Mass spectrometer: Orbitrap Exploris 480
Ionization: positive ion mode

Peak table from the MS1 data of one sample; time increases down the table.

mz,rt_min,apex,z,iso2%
340.272,0.07,1.7e4,-,-
338.444,0.09,1.6e4,-,-
320.232,0.12,7.5e4,-,-
345.131,0.13,1.7e4,-,-
335.110,0.13,1.6e4,-,-
303.194,0.14,4.4e4,-,-
338.391,0.15,2.6e4,-,-
334.171,0.15,2.2e4,-,-
326.906,0.17,1.7e4,-,-
305.170,0.18,3.1e4,-,-
371.278,0.21,1.0e5,-,-
355.070,0.21,9.5e4,-,-
388.238,0.21,8.1e4,-,-
384.691,0.21,6.7e4,-,-
376.284,0.21,6.0e4,-,-
362.934,0.21,5.1e4,-,-
383.143,0.21,4.6e4,-,-
386.240,0.21,3.1e4,-,-
365.120,0.21,2.5e4,-,-
398.943,0.21,2.3e4,-,-
395.332,0.22,1.0e5,-,-
387.250,0.22,9.5e4,-,-
382.271,0.22,8.7e4,-,-
362.243,0.22,7.3e4,-,-
366.140,0.22,7.0e4,-,-
398.330,0.22,5.3e4,3,-
359.961,0.22,4.7e4,-,-
375.176,0.22,4.5e4,-,-
380.177,0.22,3.7e4,-,-
359.256,0.22,3.7e4,-,-
384.807,0.22,3.3e4,-,-
397.344,0.22,2.4e4,-,-
359.294,0.22,2.4e4,-,-
381.011,0.22,2.2e4,-,-
372.287,0.24,1.1e5,1,-
363.251,0.24,1.1e5,-,-
368.292,0.24,8.3e4,-,-
371.128,0.24,7.7e4,-,-
367.210,0.24,7.3e4,-,-
379.299,0.24,7.2e4,-,-
